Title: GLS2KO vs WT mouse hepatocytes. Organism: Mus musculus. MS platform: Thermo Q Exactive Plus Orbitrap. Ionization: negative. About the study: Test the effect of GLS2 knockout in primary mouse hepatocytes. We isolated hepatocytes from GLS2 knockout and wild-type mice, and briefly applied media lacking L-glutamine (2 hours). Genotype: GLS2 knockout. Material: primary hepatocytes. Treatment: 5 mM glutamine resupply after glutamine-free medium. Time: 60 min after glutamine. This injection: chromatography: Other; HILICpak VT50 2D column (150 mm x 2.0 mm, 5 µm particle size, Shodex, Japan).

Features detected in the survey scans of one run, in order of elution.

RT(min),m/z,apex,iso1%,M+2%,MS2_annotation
22.38,158.9257,3.0e5,-,-,
22.39,176.9363,1.1e7,0,-,
22.39,292.9241,2.4e6,-,-,
22.43,96.8721,3.3e5,-,-,
22.46,127.0512,5.4e5,-,-,
22.46,97.0676,4.5e5,-,-,
22.49,96.9698,4.1e7,0,-,
22.49,98.9492,2.2e7,-,-,
22.49,194.9469,1.8e7,-,-,
22.49,100.9462,7.7e6,-,-,
22.49,78.9592,7.0e6,-,-,
22.49,380.7152,4.2e6,-,-,
22.49,314.9062,1.5e6,-,-,
22.49,412.8836,1.1e6,-,-,
22.49,216.9289,1.0e6,-,-,
22.49,188.9059,4.1e5,-,-,
22.53,96.9608,6.4e5,-,-,
22.55,97.0673,3.2e5,-,-,
22.60,96.9698,3.1e7,0,-,
22.60,78.9592,5.2e6,-,-,
22.70,96.9607,6.1e5,-,-,
22.89,96.9607,4.5e5,-,-,
22.91,268.9837,1.1e6,4,-,
23.02,96.9606,3.9e5,-,-,
23.04,98.9492,2.0e7,-,-,
23.04,171.0068,2.9e6,-,-,
23.04,299.9513,1.4e6,-,-,
23.04,103.0403,4.7e5,4,-,C4H7O3-
23.09,301.9483,3.9e5,5,-,
23.12,127.0513,3.1e5,-,-,
23.17,117.0196,6.0e5,3,-,
23.17,165.0197,4.7e5,8,-,
23.18,145.0510,5.6e5,6,-,C6H9O4-
23.24,327.9074,1.0e7,4,-,
23.24,254.8178,4.1e5,-,-,
23.24,126.7592,3.8e5,-,-,
23.25,127.0514,5.6e5,-,-,
23.30,75.0089,3.8e6,-,-,
23.45,127.0511,3.6e5,-,-,
23.48,164.9574,6.4e5,-,-,
23.50,343.9778,4.9e5,6,32,
23.50,372.9372,3.6e5,-,-,
23.53,126.7590,4.6e5,-,-,
23.56,270.8127,3.4e5,-,-,
23.60,371.9339,5.6e6,-,-,
23.67,75.0089,5.3e6,2,1,
23.67,161.0459,4.8e5,5,-,C6H9O5-
23.82,127.0513,4.5e5,-,-,
23.94,133.0145,4.6e7,5,1,C4H5O5-
23.94,115.0039,3.6e6,4,1,
23.94,260.9270,5.7e5,4,-,
23.94,71.0140,3.2e5,4,-,
23.95,89.0247,4.8e5,4,-,
23.95,126.7591,4.0e5,-,-,
23.95,127.0517,3.6e5,-,-,
24.04,112.9859,1.8e6,-,-,
24.04,91.0039,3.1e5,-,-,
24.11,75.0089,3.4e6,-,-,
24.23,126.7590,3.6e5,-,-,
24.23,127.0512,3.5e5,-,-,
24.28,103.0403,4.0e5,-,-,C4H7O3-
24.41,158.9789,1.8e6,-,-,
24.41,188.0568,6.2e5,6,-,
24.41,126.7591,4.9e5,-,-,
24.41,127.0514,3.7e5,-,-,
24.47,98.9493,7.3e6,-,-,
24.50,127.0516,4.4e5,-,-,
24.70,126.7589,5.2e5,-,-,
24.79,98.9493,6.8e6,-,-,
24.79,75.0089,3.6e6,-,-,
24.79,127.0512,5.6e5,-,-,
24.82,127.0517,3.9e5,-,-,
25.00,100.9463,2.3e6,-,-,
25.00,112.9859,1.8e6,-,-,
25.02,126.9052,6.8e7,-,-,
25.12,126.7591,5.3e5,-,-,
25.40,127.0511,5.3e5,-,-,
25.42,276.7998,5.3e6,-,-,
25.42,248.8438,8.7e5,-,-,
25.49,194.8929,4.4e5,-,-,
25.52,126.7589,4.8e5,-,-,
25.52,127.0509,3.7e5,-,-,
25.53,127.0515,5.9e5,-,-,
25.65,98.9493,6.2e6,-,-,
25.65,75.0089,3.8e6,2,-,
25.65,100.9463,2.0e6,-,-,
25.65,174.0775,6.7e5,-,-,C7H12NO4-
25.65,103.0403,3.2e5,4,-,C4H7O3-
25.74,126.7591,3.4e5,-,-,
25.77,346.0569,6.8e5,10,1,C10H13N5O7P-
25.83,126.7591,3.6e5,-,-,
25.97,174.9564,3.0e5,-,-,
26.02,126.7590,3.2e5,-,-,
26.04,127.0513,3.1e5,-,-,
26.06,158.9789,4.0e5,-,-,
26.34,126.7596,3.6e5,-,-,
26.35,126.7588,4.0e5,-,-,
26.37,127.0513,4.2e5,-,-,
26.38,158.9789,3.1e5,-,-,
26.40,75.0089,3.9e6,-,-,
26.41,126.7592,3.4e5,-,-,
26.58,127.0512,3.3e5,-,-,
26.85,127.0514,3.8e5,-,-,
26.92,126.7589,3.1e5,-,-,
27.00,127.0513,4.4e5,-,-,
27.30,126.7592,3.3e5,-,-,
27.51,127.0514,3.3e5,-,-,
27.57,126.9052,5.7e7,-,-,
27.57,98.9493,5.6e6,-,-,
27.57,172.0983,3.3e5,-,-,C8H14NO3-
27.59,248.8438,9.4e5,-,-,
27.65,276.7998,5.6e6,-,-,
27.65,371.9339,3.7e6,-,-,
27.75,98.9493,5.1e6,-,-,
27.75,75.0089,3.9e6,0,-,
27.90,127.0511,4.6e5,-,-,
27.92,126.7590,4.2e5,-,-,
28.20,75.0089,3.4e6,-,-,
28.30,127.0511,4.2e5,-,-,
28.34,126.7591,5.1e5,-,-,
28.37,127.0512,4.2e5,-,-,
28.42,98.9493,4.8e6,-,-,
28.47,126.7590,3.6e5,-,-,
28.74,127.0511,5.4e5,-,-,
28.85,126.7589,4.8e5,-,-,
28.92,127.0512,5.0e5,-,-,
29.08,127.0512,3.5e5,-,-,
29.19,127.0512,3.6e5,-,-,
29.23,126.7592,3.3e5,-,-,
29.32,127.0513,3.3e5,-,-,
29.37,174.9564,4.2e6,3,-,
29.37,242.9439,4.5e5,-,-,
29.50,75.0089,3.2e6,-,-,
29.56,126.7590,3.0e5,-,-,
29.87,360.7157,3.1e5,-,-,
30.01,102.0562,3.1e5,-,-,
30.10,174.0775,7.2e5,-,-,C7H12NO4-
30.89,318.7382,3.9e5,-,-,
31.01,316.7400,8.8e5,-,-,
31.27,75.0089,5.3e6,-,-,
31.27,112.9859,2.4e6,-,-,C2F3O2-
31.27,194.8928,5.5e5,-,-,
31.43,224.9035,6.0e5,-,-,
32.11,611.1487,7.1e5,20,6,
32.11,191.0202,4.7e5,4,1,
32.44,276.7998,7.8e5,-,-,
32.50,224.9035,5.3e5,-,-,
32.68,194.8928,4.9e5,-,-,
33.18,75.0089,4.0e6,-,-,
33.18,112.9859,2.0e6,-,-,
35.26,75.0089,2.4e6,2,-,
35.55,126.9052,9.7e6,-,-,
35.80,112.9859,1.4e6,-,-,
35.95,75.0089,2.5e6,-,-,
37.55,75.0089,1.9e6,2,-,
37.55,112.9859,1.3e6,-,-,
37.68,75.0089,2.0e6,-,-,
38.81,75.0089,2.0e6,-,-,
42.09,126.9052,8.5e6,-,-,
42.09,75.0089,2.1e6,-,-,
42.09,112.9859,1.4e6,-,-,C2F3O2-
44.22,75.0089,1.9e6,-,-,
45.27,75.0089,2.0e6,-,-,
45.54,126.9052,8.7e6,-,-,
45.97,75.0089,1.6e6,2,-,
46.47,75.0089,1.8e6,-,-,
46.47,112.9859,1.3e6,-,-,
47.12,112.9859,1.4e6,-,-,
48.39,293.1765,7.3e5,16,2,
48.39,119.0353,4.5e5,5,-,C4H7O4-
48.41,316.7400,6.7e5,-,-,
48.41,207.1395,4.2e5,11,-,
48.42,102.0563,5.0e5,4,-,
48.44,174.0775,1.2e6,8,1,C7H12NO4-
48.44,171.0667,4.6e5,8,-,C8H11O4-
48.47,75.0089,5.0e6,2,1,
48.47,182.9890,5.2e5,3,-,C3HF6O2-
48.47,252.1008,3.4e5,12,-,
48.47,251.0930,3.0e5,13,-,C13H15O5-
48.55,85.0045,3.0e5,-,-,
48.56,194.0826,2.1e6,11,-,
48.61,193.0874,5.5e5,11,-,
48.70,563.5558,3.6e5,2,-,
48.70,128.0354,3.4e5,-,-,
48.73,276.7998,1.4e6,-,-,
48.73,138.0198,4.3e5,6,-,
48.82,126.7589,4.2e5,-,-,
48.82,372.9371,3.5e5,-,-,
48.82,127.0511,3.5e5,-,-,
48.86,301.9902,4.9e5,-,-,
48.86,248.8437,3.8e5,-,-,
48.86,91.0039,3.7e5,-,-,
48.90,144.9649,2.5e6,-,-,
48.95,126.9052,5.1e7,-,-,
48.95,371.9338,5.9e6,-,-,
48.95,356.8977,4.5e5,-,-,
48.95,270.8126,3.4e5,-,-,
48.98,98.9492,1.4e7,-,-,
48.98,100.9462,4.7e6,-,-,
49.01,127.0513,3.8e5,-,-,
49.05,380.7151,1.4e6,-,-,
49.05,127.0512,3.2e5,-,-,
49.12,126.9052,5.7e7,-,-,
49.12,327.9074,8.0e6,4,-,
49.12,341.9232,2.8e6,4,-,
49.12,325.1853,8.0e5,15,4,
49.12,168.9897,5.4e5,2,-,
49.12,254.8178,3.6e5,-,-,
49.14,355.9389,5.2e5,5,-,
49.15,311.1695,9.6e5,16,5,
49.17,148.9528,9.0e5,1,4,
49.18,100.9462,8.7e6,-,-,
49.21,297.1537,4.5e5,14,3,
49.21,345.9748,3.4e5,8,-,
49.21,126.7590,3.2e5,-,-,
49.24,127.0513,3.0e5,-,-,
49.28,343.9778,1.2e6,7,-,
49.34,299.9512,3.3e6,4,32,
49.34,313.9669,1.2e6,5,30,
49.41,99.0498,1.0e6,-,-,
49.42,271.9950,1.1e7,4,65,
49.42,286.0107,4.6e6,5,63,
49.42,275.9891,1.0e6,5,-,
49.42,290.0048,5.0e5,-,-,
49.42,102.9504,4.7e5,-,-,
49.44,98.9493,1.7e8,0,33,
49.44,300.0265,1.8e6,6,61,
49.45,82.9544,3.9e5,-,-,
49.45,101.0497,3.4e5,-,-,
49.46,99.0498,8.8e5,-,-,
49.48,98.8486,8.0e5,-,-,
49.48,99.0505,3.4e5,-,-,
49.52,316.0216,1.5e6,5,62,
49.52,373.9910,6.8e5,-,-,
49.52,375.9881,4.1e5,8,18,
49.56,299.9512,4.8e6,4,31,
49.56,313.9669,1.6e6,5,34,
49.56,220.8878,6.9e5,-,-,
49.56,222.8848,4.2e5,-,-,
49.59,127.0511,4.0e5,-,-,
49.62,343.9777,1.1e6,6,31,
49.63,112.9858,7.3e5,2,-,
49.63,248.8437,3.4e5,-,-,
49.65,126.7590,4.8e5,-,-,
49.68,127.0510,4.1e5,-,-,
49.76,127.0514,7.2e5,-,-,
49.88,126.7589,6.9e5,-,-,
49.89,126.7594,5.5e5,-,-,
50.09,127.0511,9.8e5,-,-,
50.12,126.7589,8.4e5,-,-,
50.22,127.0520,5.3e5,-,-,
50.23,126.7596,9.2e5,-,-,
50.35,127.0513,2.4e6,-,-,
50.35,126.9256,4.0e5,-,-,
50.37,126.9252,4.0e5,-,-,
50.39,126.7589,2.1e6,-,-,
50.40,126.8850,3.4e5,-,-,
50.43,127.0511,2.1e6,-,-,
50.46,127.0518,1.2e6,-,-,
50.46,126.8853,3.5e5,-,-,
50.48,126.7591,6.3e5,-,-,
50.48,126.9258,3.0e5,-,-,
50.50,126.7599,1.1e6,-,-,
50.51,126.2133,3.9e5,-,-,
50.53,313.8915,1.1e6,-,-,
50.54,254.8177,3.2e6,-,-,
50.54,127.0513,3.1e6,-,-,
50.54,126.9514,4.7e5,-,-,
50.54,127.2547,3.1e5,-,-,
50.58,127.0519,1.4e6,-,-,
50.59,75.0089,1.1e6,-,-,
50.59,126.2140,4.7e5,-,-,
50.61,127.6027,4.5e5,-,-,
50.61,126.8590,4.2e5,-,-,
50.61,126.8849,3.2e5,-,-,
50.62,127.0523,6.4e5,-,-,
50.63,126.7589,3.4e6,-,-,
50.65,126.9521,5.0e5,-,-,
50.71,127.2546,3.2e5,-,-,
50.73,126.7594,4.5e6,-,-,
50.74,127.0518,1.6e6,-,-,
50.75,127.6020,5.7e5,-,-,
50.75,126.2137,5.4e5,-,-,
50.75,327.3006,3.2e5,-,-,
50.77,126.7590,4.1e6,-,-,
50.79,126.9244,4.2e5,-,-,
50.81,126.5565,3.9e5,-,-,
50.84,126.8859,7.0e5,-,-,
50.84,126.2142,4.7e5,-,-,
50.84,127.6022,4.7e5,-,-,
50.85,355.9387,9.8e6,-,-,
50.86,126.9052,4.5e8,-,-,
50.86,380.7150,9.8e6,-,-,
50.86,127.6029,3.4e5,-,-,
50.86,127.2547,3.2e5,-,-,
50.88,126.2133,4.1e5,-,-,
50.89,356.9420,5.4e5,-,-,
50.89,128.0354,3.1e5,-,-,
50.91,327.9073,6.0e7,4,-,
50.91,341.9230,2.3e7,5,-,
50.91,126.7589,3.5e6,-,-,
50.91,299.8758,2.7e6,2,-,
50.91,126.9514,5.1e5,-,-,
50.91,126.9260,5.0e5,-,-,
50.91,369.9544,4.3e5,-,-,
50.92,327.3000,3.2e5,-,-,
51.08,299.9512,4.1e5,5,35,
51.09,356.8977,1.4e6,-,-,
51.09,276.7997,9.9e5,-,-,
51.09,370.9133,4.1e5,-,-,
51.36,126.7590,5.7e5,-,-,
51.36,127.0511,5.3e5,-,-,
51.38,75.0089,1.7e6,-,-,
51.39,182.9889,1.6e6,-,-,C3HF6O2-
51.46,112.9858,7.4e5,-,-,
51.49,126.7595,3.1e5,-,-,
51.67,126.7591,5.7e5,-,-,
51.75,127.0512,6.0e5,-,-,
51.75,126.7592,3.5e5,-,-,
51.78,127.0520,3.1e5,-,-,
51.85,126.7598,3.6e5,-,-,
51.90,126.7590,5.8e5,-,-,
51.91,126.7595,4.8e5,-,-,
52.05,127.0513,6.9e5,-,-,
52.29,100.9463,3.6e6,-,-,
52.30,98.9492,1.1e7,-,-,
52.30,226.8307,4.0e5,-,-,
52.30,91.0039,3.7e5,-,-,
52.30,102.0562,3.2e5,-,-,
52.33,127.0515,4.3e5,-,-,
52.35,126.7591,8.7e5,-,-,
52.40,127.0518,5.0e5,-,-,
52.46,127.0517,3.6e5,-,-,
52.53,127.0511,4.4e5,-,-,
52.65,127.0513,5.3e5,-,-,
52.65,343.9778,5.2e5,-,-,
52.72,126.7590,6.3e5,-,-,
52.77,75.0089,5.8e6,-,-,
52.77,127.0511,3.6e5,-,-,
52.87,100.9462,2.9e6,-,-,
52.87,126.7590,5.9e5,-,-,
52.87,127.0511,4.8e5,-,-,
53.15,127.0515,5.6e5,-,-,
53.17,126.7589,4.9e5,-,-,
53.18,127.0512,5.1e5,-,-,
53.24,127.0518,3.8e5,-,-,
53.24,126.7598,3.1e5,-,-,
53.34,127.0512,7.5e5,-,-,
53.42,126.7590,5.5e5,-,-,
53.55,429.9031,4.1e5,-,-,
53.58,127.0519,4.3e5,-,-,
53.60,127.0512,7.0e5,-,-,
53.63,126.9052,8.8e7,-,-,
53.63,100.9462,3.5e6,-,-,
53.63,102.0562,6.4e5,-,-,
53.75,127.0511,5.8e5,-,-,
53.90,126.7589,5.5e5,-,-,
54.00,75.0089,7.9e6,-,-,
54.00,91.0039,3.7e5,4,-,
54.00,127.0520,3.5e5,-,-,
54.00,160.0618,3.0e5,-,-,C6H10NO4-
54.01,127.0509,4.8e5,-,-,
54.01,114.9365,3.3e5,-,-,
54.04,126.7590,7.1e5,-,-,
54.04,127.0509,6.1e5,-,-,
54.26,126.7595,4.3e5,-,-,
54.30,127.0512,6.9e5,-,-,
54.33,126.7588,3.8e5,-,-,
54.42,127.0513,7.4e5,-,-,
54.51,126.7588,4.9e5,-,-,
54.61,126.7592,6.8e5,-,-,
54.74,126.7589,7.0e5,-,-,
54.76,127.0511,6.5e5,-,-,
54.77,126.7592,7.3e5,-,-,
54.87,126.7590,6.1e5,-,-,
54.87,127.0510,5.5e5,-,-,
55.02,126.7590,5.1e5,-,-,
55.06,126.7591,5.0e5,-,-,
55.22,127.0511,5.6e5,-,-,
55.25,127.0518,4.6e5,-,-,
55.28,126.7592,4.9e5,-,-,
55.44,98.9492,9.7e6,-,-,
55.45,126.7597,4.0e5,-,-,
55.45,127.0519,3.8e5,-,-,
55.66,126.7589,5.7e5,-,-,
55.67,127.0511,6.2e5,-,-,
55.92,126.7594,3.9e5,-,-,
55.96,127.0513,6.0e5,-,-,
56.05,126.7591,6.5e5,-,-,
56.05,127.0511,5.5e5,-,-,
56.08,126.7593,4.9e5,-,-,
56.11,75.0089,7.5e6,-,-,
56.28,126.7592,6.8e5,-,-,
56.32,127.0513,6.1e5,-,-,
56.34,75.0089,8.1e6,-,-,
56.34,91.0039,3.5e5,-,-,
56.38,126.7588,4.6e5,-,-,
56.57,127.0512,5.6e5,-,-,
56.69,126.7590,7.2e5,-,-,
56.73,127.0511,6.6e5,-,-,
